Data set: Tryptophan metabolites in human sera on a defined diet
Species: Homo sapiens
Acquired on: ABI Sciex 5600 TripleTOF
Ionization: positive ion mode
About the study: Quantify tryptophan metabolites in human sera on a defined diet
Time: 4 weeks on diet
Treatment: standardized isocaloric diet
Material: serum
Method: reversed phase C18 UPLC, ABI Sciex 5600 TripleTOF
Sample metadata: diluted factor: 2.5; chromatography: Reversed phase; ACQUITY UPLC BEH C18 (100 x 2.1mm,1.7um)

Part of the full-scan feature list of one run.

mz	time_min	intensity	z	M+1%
183.193	18.52	9.3e1	-	-
147.130	18.52	8.3e1	-	-
301.177	18.52	7.4e1	-	-
182.979	18.52	4.5e1	-	-
391.879	18.55	1.4e2	-	-
283.291	18.55	1.1e2	-	-
378.367	18.55	9.2e1	-	-
185.094	18.55	8.5e1	-	-
359.352	18.55	5.9e1	-	-
406.292	18.55	5.7e1	-	-
178.176	18.55	5.5e1	-	-
153.105	18.55	5.2e1	-	-
137.144	18.55	4.5e1	-	-
497.391	18.55	4.0e1	-	-
224.196	18.55	3.8e1	-	-
331.299	18.59	5.9e2	1	28
457.353	18.59	6.7e1	-	-
283.296	18.63	7.1e1	-	-
371.401	18.63	6.7e1	-	-
165.107	18.63	6.2e1	-	-
407.303	18.63	6.0e1	-	-
181.102	18.63	5.6e1	-	-
109.093	18.63	3.7e1	-	-
371.358	18.67	6.8e2	-	-
319.229	18.67	3.7e2	-	-
390.816	18.67	3.3e2	-	-
339.204	18.67	2.6e2	-	-
467.425	18.67	2.4e2	-	-
489.409	18.67	2.2e2	1	24
397.379	18.67	2.0e2	-	-
400.811	18.67	1.9e2	2	63
441.348	18.67	1.8e2	-	-
449.415	18.67	1.8e2	-	-
205.106	18.67	1.6e2	-	-
407.797	18.67	1.6e2	-	-
429.370	18.67	1.6e2	-	-
447.397	18.67	1.5e2	-	-
447.435	18.67	1.5e2	-	-
398.384	18.67	1.4e2	-	-
167.086	18.67	1.4e2	-	-
219.197	18.67	1.3e2	-	-
401.385	18.67	1.2e2	-	-
363.319	18.67	1.2e2	-	-
282.308	18.67	1.1e2	-	-
433.416	18.67	1.1e2	-	-
220.134	18.67	1.1e2	-	-
496.396	18.67	1.0e2	-	-
406.796	18.67	1.0e2	-	-
327.114	18.67	1.0e2	-	-
408.797	18.67	9.2e1	-	-
213.166	18.67	8.7e1	-	-
341.133	18.67	8.4e1	-	-
378.868	18.67	8.2e1	-	-
405.416	18.67	7.7e1	-	-
279.123	18.67	7.6e1	-	-
351.328	18.67	7.4e1	-	-
329.306	18.67	7.4e1	-	-
313.305	18.67	6.3e1	-	-
234.117	18.67	6.0e1	-	-
311.179	18.67	5.8e1	-	-
197.170	18.67	5.7e1	-	-
257.273	18.67	5.5e1	-	-
439.340	18.67	5.3e1	-	-
407.393	18.67	5.1e1	-	-
386.298	18.67	4.5e1	-	-
185.132	18.67	4.1e1	-	-
261.174	18.71	2.0e2	-	-
366.413	18.71	9.2e1	-	-
369.341	18.71	9.0e1	-	-
151.143	18.71	3.4e1	-	-
495.460	18.75	1.5e2	-	-
435.431	18.75	9.1e1	-	-
461.380	18.75	7.9e1	-	-
385.351	18.75	7.2e1	-	-
167.050	18.75	7.0e1	-	-
465.435	18.75	4.7e1	-	-
186.076	18.78	2.4e2	-	-
149.107	18.78	4.4e1	-	-
102.099	18.78	3.1e1	-	-
303.248	18.82	1.3e2	-	-
221.174	18.82	1.0e2	-	-
219.194	18.82	1.0e2	-	-
395.291	18.82	9.7e1	-	-
187.079	18.82	9.2e1	-	-
309.238	18.82	9.0e1	-	-
229.165	18.82	8.2e1	-	-
350.295	18.82	7.0e1	-	-
315.209	18.82	6.8e1	-	-
251.227	18.82	5.6e1	-	-
431.398	18.82	5.6e1	-	-
264.268	18.86	4.4e1	-	-
350.334	18.86	3.4e1	-	-
185.131	18.94	9.1e1	-	-
256.256	18.94	6.9e1	-	-
430.428	18.98	2.5e2	-	-
473.407	18.98	1.7e2	-	-
393.337	18.98	1.7e2	-	-
236.190	18.98	1.3e2	-	-
367.344	18.98	1.2e2	-	-
341.215	18.98	1.1e2	-	-
239.263	18.98	1.0e2	-	-
397.884	18.98	9.5e1	-	-
442.352	18.98	9.4e1	-	-
327.237	18.98	8.6e1	-	-
359.335	18.98	7.9e1	-	-
420.369	18.98	7.3e1	-	-
469.419	18.98	6.4e1	-	-
401.811	18.98	6.1e1	-	-
385.827	18.98	5.8e1	-	-
412.825	19.01	6.0e2	1	19
479.387	19.01	3.2e2	-	-
371.861	19.01	3.0e2	2	45
429.422	19.01	2.6e2	-	-
391.823	19.01	2.1e2	-	-
431.436	19.01	2.0e2	-	-
385.801	19.01	1.7e2	-	-
256.290	19.01	1.6e2	-	-
385.378	19.01	1.3e2	-	-
349.221	19.01	1.2e2	-	-
297.311	19.01	9.3e1	-	-
381.323	19.01	6.3e1	-	-
277.248	19.01	5.2e1	-	-
253.169	19.01	3.9e1	-	-
382.399	19.01	3.7e1	-	-
408.355	19.05	7.2e2	1	26
411.817	19.05	6.6e2	-	-
351.323	19.05	3.6e2	2	60
319.230	19.05	3.1e2	1	27
445.370	19.05	1.7e2	-	-
424.823	19.05	1.6e2	-	-
195.121	19.05	1.6e2	-	-
419.366	19.05	1.5e2	-	-
341.229	19.05	1.4e2	-	-
403.822	19.05	1.4e2	2	53
191.162	19.05	1.1e2	-	-
367.357	19.05	1.1e2	-	-
211.190	19.05	1.1e2	-	-
279.296	19.05	9.9e1	-	-
223.189	19.05	9.4e1	-	-
428.339	19.05	9.0e1	-	-
416.332	19.05	8.4e1	-	-
236.194	19.05	8.4e1	-	-
311.178	19.05	7.2e1	-	-
397.803	19.05	6.4e1	-	-
345.250	19.05	6.1e1	-	-
415.819	19.05	5.5e1	-	-
155.121	19.05	5.4e1	-	-
237.135	19.05	5.4e1	-	-
111.126	19.05	5.0e1	-	-
91.020	19.05	3.2e1	-	-
228.219	19.09	6.7e2	1	16
226.203	19.09	5.9e2	-	-
209.175	19.09	1.7e2	-	-
250.203	19.09	1.6e2	-	-
193.177	19.09	1.3e2	-	-
208.191	19.09	1.2e2	-	-
173.149	19.09	1.2e2	-	-
244.216	19.09	1.1e2	-	-
465.374	19.09	1.0e2	-	-
404.830	19.09	9.9e1	-	-
198.205	19.09	8.2e1	-	-
421.388	19.09	5.3e1	-	-
467.427	19.13	1.4e2	-	-
383.338	19.13	1.2e2	-	-
436.824	19.13	8.8e1	-	-
245.252	19.13	8.4e1	-	-
395.305	19.13	6.1e1	-	-
257.205	19.13	5.9e1	-	-
171.116	19.17	8.6e1	-	-
262.282	19.21	5.2e2	-	-
412.319	19.21	4.8e2	-	-
379.287	19.21	4.1e2	2	52
409.802	19.21	3.7e2	-	-
362.310	19.21	3.5e2	2	35
423.818	19.21	3.3e2	2	54
410.810	19.21	2.7e2	-	-
377.783	19.21	2.2e2	2	46
385.323	19.21	2.1e2	-	-
380.286	19.21	1.9e2	2	41
371.805	19.21	1.3e2	-	-
422.811	19.21	1.2e2	-	-
350.330	19.21	9.5e1	-	-
416.830	19.21	8.9e1	-	-
235.193	19.21	8.9e1	-	-
335.331	19.21	8.1e1	-	-
185.097	19.21	7.4e1	-	-
193.142	19.21	7.3e1	-	-
496.399	19.21	7.2e1	-	-
361.314	19.21	5.1e1	-	-
179.124	19.21	4.9e1	-	-
181.176	19.21	4.6e1	-	-
199.112	19.21	4.5e1	-	-
257.274	19.21	3.2e1	-	-
314.282	19.24	1.0e2	-	-
237.129	19.24	7.2e1	-	-
137.108	19.24	2.4e1	-	-
188.073	19.28	1.5e2	-	-
341.127	19.28	1.2e2	-	-
203.073	19.36	1.9e2	-	-
163.128	19.36	8.7e1	-	-
53.016	19.40	2.5e2	-	-
52.008	19.40	2.5e1	-	-
126.971	19.44	2.7e2	-	-
205.106	19.44	2.5e2	-	-
143.050	19.44	2.2e2	-	-
138.986	19.44	1.9e2	-	-
219.196	19.44	1.5e2	-	-
147.037	19.44	1.5e2	-	-
194.136	19.44	1.1e2	-	-
140.082	19.44	9.6e1	-	-
111.053	19.44	2.4e1	-	-
239.113	19.47	1.2e2	-	-
182.979	19.47	9.6e1	-	-
125.996	19.47	8.5e1	-	-
140.973	19.47	4.8e1	-	-
121.110	19.47	3.9e1	-	-
88.988	19.47	3.4e1	-	-
137.977	19.51	1.0e2	-	-
172.007	19.51	8.7e1	-	-
157.099	19.51	7.8e1	-	-
88.020	19.51	6.6e1	-	-
84.951	19.51	6.6e1	-	-
171.165	19.51	3.5e1	-	-
104.017	19.59	5.1e2	1	5
234.115	19.59	5.0e2	-	-
158.017	19.59	4.6e2	-	-
98.969	19.59	4.1e2	-	-
116.986	19.59	3.7e2	-	-
102.021	19.59	3.6e2	-	-
132.015	19.59	3.4e2	-	-
219.198	19.59	3.3e2	-	-
138.992	19.59	3.0e2	-	-
279.124	19.59	2.5e2	-	-
182.004	19.59	2.5e2	-	-
130.019	19.59	2.3e2	-	-
131.942	19.59	1.9e2	-	-
90.952	19.59	1.7e2	-	-
155.097	19.59	1.5e2	-	-
90.513	19.59	1.5e2	-	-
137.999	19.59	1.4e2	-	-
125.974	19.59	1.4e2	-	-
99.956	19.59	1.2e2	-	-
98.068	19.59	9.1e1	-	-
197.935	19.59	8.6e1	-	-
180.008	19.59	8.2e1	-	-
336.166	19.59	7.5e1	-	-
122.028	19.59	6.7e1	-	-
171.097	19.59	5.3e1	-	-
119.098	19.59	4.4e1	-	-
95.960	19.63	4.3e1	-	-
241.909	19.63	4.2e1	-	-
88.082	19.63	2.9e1	-	-
154.981	19.67	1.7e2	-	-
391.331	19.67	1.6e2	-	-
145.049	19.67	1.4e2	-	-
170.115	19.67	1.0e2	-	-
169.100	19.67	7.7e1	-	-
153.104	19.67	6.8e1	-	-
166.913	19.67	6.4e1	-	-
101.949	19.70	7.9e1	-	-
102.960	19.70	4.0e1	-	-
131.128	19.70	2.4e1	-	-
335.162	19.74	3.5e2	-	-
258.913	19.74	2.1e2	-	-
161.026	19.74	1.8e2	-	-
187.079	19.74	1.6e2	-	-
125.997	19.74	1.5e2	-	-
234.008	19.74	1.5e2	-	-
200.092	19.74	1.1e2	-	-
158.132	19.74	1.1e2	-	-
141.080	19.74	8.6e1	-	-
155.017	19.74	7.0e1	-	-
135.130	19.74	6.6e1	-	-
95.978	19.74	6.0e1	-	-
145.145	19.74	5.4e1	-	-
122.092	19.74	4.4e1	-	-
126.980	19.78	2.4e2	-	-
67.029	19.78	4.1e1	-	-
130.097	19.78	3.9e1	-	-
104.079	19.78	2.8e1	-	-
60.084	19.78	2.3e1	-	-
111.089	19.78	2.0e1	-	-
118.946	19.90	8.9e1	-	-
100.940	19.90	7.5e1	-	-
